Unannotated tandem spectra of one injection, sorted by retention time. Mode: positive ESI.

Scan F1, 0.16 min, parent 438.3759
#Mass	height
59.0634	51
89.0601	188
133.0851	215
149.0235	85
177.1088	74
195.0335	41
195.1230	61
239.1473	999
256.9627	117
257.9686	140
274.9792	62
275.9756	46
276.9462	41
377.9806	48
403.2459	75
421.2584	57
421.3480	392
421.3695	57
438.3747	767

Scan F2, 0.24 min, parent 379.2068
#Mass	height
149.0133	97
154.9227	51
172.9315	137
196.9319	65
214.9407	999
232.9495	201
256.9486	253
256.9846	88
258.9373	280
274.9590	104
274.9948	104
276.9561	42
318.9840	100

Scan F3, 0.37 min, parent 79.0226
#Mass	height
61.0101	171
62.0176	65
62.9878	86
63.9965	999
79.0194	747

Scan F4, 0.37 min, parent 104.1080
#Mass	height
58.0678	348
59.0757	35
60.0836	462
104.1083	999

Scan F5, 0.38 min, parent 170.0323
#Mass	height
93.0592	17
152.0192	210
170.0303	999

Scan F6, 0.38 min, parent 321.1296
#Mass	height
112.8955	287
114.8937	109
136.9395	23
138.9378	82
140.9366	27
186.8256	36
188.8221	28
220.9399	44
222.9875	46
238.9143	27
244.7859	42
246.7836	98
261.9476	20
262.7576	44
321.1288	999

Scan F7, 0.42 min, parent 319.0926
#Mass	height
112.8952	45
136.9403	484
138.9384	824
218.9422	172
220.9415	372
236.9162	233
274.9094	39
319.0927	999

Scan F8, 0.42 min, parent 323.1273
#Mass	height
94.9328	16
96.9337	21
112.8975	74
112.9051	29
114.8955	18
115.0547	23
116.8922	35
136.9397	106
147.0443	73
166.9489	101
175.0728	29
203.0692	16
224.9923	25
240.9663	42
248.9378	122
260.9452	18
263.0317	18
263.0425	62
305.1089	48
323.1276	999

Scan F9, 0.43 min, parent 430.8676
#Mass	height
136.9402	910
234.9161	999
332.8903	857
430.8684	114

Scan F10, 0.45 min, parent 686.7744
#Mass	height
112.8986	208
114.8981	42
136.9434	642
176.8757	607
292.8768	537
294.8855	202
294.9230	471
310.8475	622
316.9219	419
332.8091	215
332.8786	215
332.9018	72
334.8810	143
390.8534	233
392.8989	999
416.8895	80
490.8063	521
490.8305	478
490.8913	174
528.6750	90
588.7936	951
588.8120	761
588.8386	285
588.8489	476
686.7767	719

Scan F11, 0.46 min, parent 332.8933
#Mass	height
136.9393	999
234.9166	698
332.8944	167

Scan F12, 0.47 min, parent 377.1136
#Mass	height
94.9300	53
112.8947	73
114.8923	35
136.9417	138
136.9770	144
138.9763	18
176.8766	25
180.9657	93
192.9165	24
234.9464	16
256.9651	92
274.9709	57
278.9500	75
279.0311	16
279.0891	39
290.8798	38
294.8716	32
294.9280	324
295.0129	16
317.0512	45
332.9269	56
377.1176	999

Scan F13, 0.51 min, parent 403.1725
#Mass	height
112.8901	169
119.0470	782
122.9263	110
133.0681	92
136.9422	241
138.9388	188
176.8710	728
261.1288	96
265.1018	162
283.1145	463
303.0972	104
305.0516	185
305.1153	35
305.1301	35
320.9360	71
321.0935	321
321.1257	71
328.8459	36
342.8727	332
343.0706	61
344.8105	37
385.1440	117
385.1655	156
385.9905	156
387.1852	117
403.1732	999

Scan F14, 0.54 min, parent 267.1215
#Mass	height
61.0346	180
69.0357	73
69.0743	55
77.0456	77
85.0311	262
91.0420	40
93.0718	125
98.9900	109
105.0708	90
119.0507	48
121.0673	999
129.0531	211
145.0749	79
147.0695	119
147.0813	80
155.0498	54
155.0780	109
179.1040	88
211.1091	95

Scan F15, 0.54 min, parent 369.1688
#Mass	height
105.0715	415
112.8982	46
121.0618	47
136.9418	34
137.0600	51
145.0638	35
176.0835	19
264.9247	70
270.9489	178
308.9927	101
333.1864	158
352.1620	27
369.1652	999

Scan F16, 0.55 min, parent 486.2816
#Mass	height
83.0859	38
100.1135	292
105.0692	33
121.0653	26
133.0703	20
203.1040	25
371.2367	28
387.1805	74
410.1870	13
426.1284	13
426.1641	35
469.2112	27
469.3209	14
486.2817	999

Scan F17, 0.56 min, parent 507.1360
#Mass	height
409.1574	48
425.1348	999
507.1377	143

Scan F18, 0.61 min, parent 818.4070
#Mass	height
119.0860	116
281.1370	58
387.1789	235
404.2055	137
415.2103	999
432.2363	435
818.4049	164

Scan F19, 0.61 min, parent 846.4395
#Mass	height
119.0862	141
135.0809	60
281.1381	127
415.2088	999
432.2353	432
846.4341	146

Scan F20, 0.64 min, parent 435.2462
#Mass	height
119.0857	251
120.0885	252
121.0915	79
135.0803	97
136.0829	110
137.0855	42
229.0005	40
283.1408	44
417.2137	54
418.2187	999
435.2460	158

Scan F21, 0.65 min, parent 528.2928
#Mass	height
119.0850	395
135.0804	170
239.1535	60
281.1393	50
295.1169	50
327.2079	61
394.0799	67
415.2073	999
453.1696	65
454.1686	140
468.1230	74
468.1421	69
511.3853	44
528.2912	180

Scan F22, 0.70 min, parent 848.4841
#Mass	height
119.0854	171
120.0886	67
135.0800	46
281.1374	66
282.1398	53
415.2098	690
416.2136	999
417.2169	639
432.2358	302
433.2400	434
434.2425	292

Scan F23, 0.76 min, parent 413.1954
#Mass	height
81.0365	41
89.0582	43
105.0723	173
119.0869	260
129.0514	87
133.0633	904
135.0787	89
148.8891	56
157.1005	115
157.1146	58
199.1127	178
215.1066	67
232.9837	257
233.0084	94
250.9918	73
263.1261	174
279.1230	518
292.9926	52
293.0006	275
293.0086	105
293.0208	39
311.0173	135
396.3172	92
413.1900	999

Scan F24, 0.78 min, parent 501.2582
#Mass	height
59.0633	224
73.0666	16
119.0890	80
133.0654	33
133.0817	33
134.0873	44
195.0381	40
278.1240	32
484.2493	84
484.3735	84
501.2555	999

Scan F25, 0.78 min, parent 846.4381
#Mass	height
119.0859	109
281.1377	78
415.2096	999
432.2365	278
846.4388	98

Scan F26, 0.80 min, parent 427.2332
#Mass	height
59.0627	442
232.9837	34
232.9947	31
427.2346	999

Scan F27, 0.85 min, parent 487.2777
#Mass	height
59.0623	302
405.2139	14
434.2528	58
434.2720	32
449.2806	40
478.3159	158
487.2772	999

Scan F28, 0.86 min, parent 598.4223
#Mass	height
230.2471	999
437.1835	44
521.1696	54
536.1635	152
538.1719	207
598.4164	290

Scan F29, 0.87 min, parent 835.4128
#Mass	height
421.2172	999
437.1917	194
835.4171	452

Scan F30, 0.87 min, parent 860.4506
#Mass	height
119.0842	75
133.0999	47
281.1376	43
295.1506	63
415.2098	220
429.2251	999
432.2323	72
446.2465	560
446.3225	122
453.1615	68
454.1713	88
860.4407	60

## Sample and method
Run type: pooled QC
Method: positive ion mode
Title: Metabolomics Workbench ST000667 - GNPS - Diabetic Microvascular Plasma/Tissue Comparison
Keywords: Metabolomics Workbench, ST000667, MS analysis
